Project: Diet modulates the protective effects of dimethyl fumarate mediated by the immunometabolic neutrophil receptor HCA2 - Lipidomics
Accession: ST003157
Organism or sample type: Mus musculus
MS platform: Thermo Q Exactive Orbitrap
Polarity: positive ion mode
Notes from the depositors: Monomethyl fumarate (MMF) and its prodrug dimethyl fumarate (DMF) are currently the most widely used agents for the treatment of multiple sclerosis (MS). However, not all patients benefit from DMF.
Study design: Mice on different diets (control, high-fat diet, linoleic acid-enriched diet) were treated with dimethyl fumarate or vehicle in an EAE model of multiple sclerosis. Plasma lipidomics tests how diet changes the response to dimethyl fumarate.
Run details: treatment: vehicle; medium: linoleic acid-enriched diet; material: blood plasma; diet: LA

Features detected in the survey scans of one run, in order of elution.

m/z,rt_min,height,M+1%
876.549,2.97,1.5e6,-
615.067,2.97,1.5e6,-
309.276,2.97,1.3e6,-
854.528,2.97,1.2e6,-
855.203,3.02,1.2e7,116
459.245,3.02,1.2e7,-
840.862,3.02,8.9e6,-
841.196,3.02,5.7e6,58
825.853,3.02,4.7e6,153
723.458,3.02,4.6e6,-
944.932,3.02,4.3e6,-
871.890,3.02,4.2e6,-
972.941,3.02,4.1e6,124
930.592,3.02,3.8e6,-
958.934,3.02,3.6e6,-
987.281,3.02,3.6e6,109
812.517,3.02,3.3e6,-
869.557,3.02,3.2e6,109
879.216,3.02,3.0e6,-
847.544,3.02,2.8e6,-
712.200,3.02,2.8e6,52
825.529,3.02,2.5e6,-
766.981,3.02,2.4e6,-
659.427,3.02,2.3e6,-
900.233,3.07,7.1e6,56
857.215,3.07,2.4e6,-
899.899,3.11,1.2e7,44
1534.991,3.11,4.9e6,-
796.503,3.11,3.9e6,109
782.495,3.11,2.6e6,-
872.226,3.11,2.4e6,-
840.528,3.15,7.1e6,70
1537.003,3.15,5.3e6,-
811.177,3.15,4.1e6,165
841.868,3.15,3.6e6,92
572.368,3.20,7.1e6,57
782.161,3.20,5.3e6,-
528.390,3.24,9.5e6,-
454.290,3.24,7.4e6,-
1561.010,3.24,6.0e6,-
511.386,3.30,2.9e6,-
1049.735,3.30,2.7e6,-
1326.854,3.33,1.0e7,-
1072.722,3.33,5.1e6,-
1081.651,3.33,4.8e6,-
901.581,3.33,3.4e6,-
748.485,3.33,3.4e6,-
762.492,3.33,2.8e6,125
1069.187,3.33,2.8e6,-
1048.172,3.33,2.0e6,-
339.287,3.33,1.7e6,-
480.305,3.37,9.9e6,27
748.151,3.37,5.1e6,-
1024.656,3.37,4.8e6,94
487.349,3.37,4.1e6,-
858.059,3.37,3.4e6,-
485.260,3.42,1.2e7,32
689.115,3.42,1.2e7,111
703.790,3.42,8.7e6,111
540.362,3.42,8.2e6,-
1069.710,3.42,8.0e6,64
718.466,3.42,7.5e6,-
1002.644,3.42,6.9e6,91
560.307,3.42,5.6e6,21
719.134,3.42,4.1e6,-
870.522,3.42,3.0e6,98
1046.667,3.42,2.6e6,-
817.981,3.42,2.5e6,92
862.007,3.42,2.2e6,-
893.037,3.42,1.9e6,-
879.569,3.42,1.9e6,-
928.089,3.42,1.7e6,69
914.548,3.42,1.5e6,140
958.617,3.46,1.1e7,109
980.629,3.46,9.3e6,102
1091.695,3.46,8.1e6,-
733.141,3.46,4.3e6,95
480.341,3.46,4.3e6,-
848.509,3.46,3.7e6,73
826.495,3.46,3.4e6,83
773.956,3.46,2.9e6,72
796.469,3.46,2.6e6,-
839.994,3.46,2.2e6,69
906.076,3.46,2.1e6,-
352.318,3.46,1.8e6,-
858.560,3.46,1.7e6,-
607.067,3.46,1.6e6,-
459.245,3.46,1.2e6,-
950.604,3.46,1.2e6,-
568.334,3.46,9.7e5,-
804.482,3.51,4.0e6,74
835.544,3.51,3.0e6,87
511.276,3.51,3.0e6,-
782.470,3.51,2.7e6,55
884.065,3.51,2.4e6,107
813.531,3.51,2.2e6,101
751.943,3.51,1.7e6,-
586.323,3.51,1.6e6,-
775.003,3.51,1.2e6,-
519.321,3.51,1.1e6,-
760.958,3.51,9.0e5,-
784.572,3.51,8.6e5,-
624.737,3.51,8.2e5,-
752.989,3.51,7.2e5,-
828.598,3.51,6.8e5,-
615.738,3.55,1.2e7,95
601.063,3.55,7.7e6,122
840.038,3.55,3.8e6,59
818.025,3.55,3.5e6,73
862.051,3.55,3.3e6,68
791.518,3.55,2.1e6,-
770.006,3.55,1.0e6,-
566.377,3.55,8.4e5,-
1326.774,3.55,7.8e5,-
598.382,3.55,6.5e5,-
586.387,3.60,5.5e6,103
532.334,3.60,5.3e6,31
796.012,3.60,3.7e6,85
571.712,3.60,3.4e6,72
1137.516,3.60,2.1e6,62
309.276,3.60,1.6e6,-
1163.532,3.60,1.6e6,73
1125.517,3.60,1.5e6,-
473.261,3.60,1.4e6,-
1282.749,3.60,1.0e6,-
445.265,3.60,9.4e5,-
557.036,3.60,8.7e5,117
492.341,3.60,8.6e5,-
747.491,3.60,8.6e5,-
548.309,3.60,6.8e5,-
773.999,3.64,2.7e6,83
614.177,3.64,2.7e6,37
657.199,3.64,1.2e6,43
1238.722,3.64,1.2e6,61
1194.697,3.64,1.1e6,48
729.975,3.64,5.9e5,-
1112.505,3.64,5.3e5,-
760.500,3.70,7.7e6,75
738.487,3.70,5.2e6,78
530.356,3.70,2.3e6,-
1232.342,3.70,1.1e6,-
751.986,3.70,1.1e6,116
698.212,3.70,8.0e5,-
1150.671,3.70,7.6e5,-
1062.620,3.70,5.1e5,-
753.488,3.70,3.2e5,-
468.306,3.70,2.7e5,-
536.368,3.74,1.2e7,27
676.230,3.74,5.0e6,43
716.475,3.74,3.1e6,77
558.350,3.74,1.9e6,-
694.462,3.74,1.7e6,76
684.160,3.74,1.4e6,41
632.167,3.74,8.6e5,-
672.448,3.74,7.9e5,91
1106.645,3.74,6.5e5,64
706.142,3.74,5.9e5,-
703.470,3.74,4.8e5,-
371.099,3.79,4.8e6,-
929.590,3.79,5.4e5,-
856.545,3.79,4.9e5,-
900.234,3.79,4.3e5,-
574.383,3.83,1.2e7,33
1161.517,3.83,3.5e6,-
428.371,3.83,3.3e6,-
542.318,3.83,7.6e5,-
650.435,3.88,1.2e7,31
562.324,3.88,1.1e7,30
1139.535,3.88,8.3e6,78
672.417,3.88,3.0e6,-
596.365,3.88,3.0e6,31
870.886,3.88,7.0e5,-
341.303,3.92,3.1e6,-
676.451,3.92,1.9e6,-
1070.212,3.96,1.3e7,-
1138.700,3.96,3.7e6,-
1331.392,4.00,9.9e6,-
1085.684,4.00,5.3e6,46
525.412,4.00,3.7e6,-
808.030,4.00,2.7e6,137
1045.711,4.00,2.2e6,-
1103.705,4.00,2.1e6,132
524.335,4.05,7.9e6,-
1095.727,4.08,9.1e6,60
1005.681,4.08,4.9e6,-
1137.696,4.08,3.8e6,-
573.367,4.12,2.7e6,-
513.292,4.12,1.3e6,-
594.409,4.16,5.9e6,32
614.337,4.16,1.7e6,-
616.391,4.16,1.4e6,-
282.277,4.18,5.9e6,21
563.547,4.18,4.7e6,-
526.285,4.18,1.2e6,32
913.332,4.18,9.5e5,-
465.232,4.18,4.5e5,-
780.542,4.18,3.8e5,-
304.259,4.18,2.9e5,-
696.521,4.20,6.6e5,-
408.306,4.23,9.8e5,26
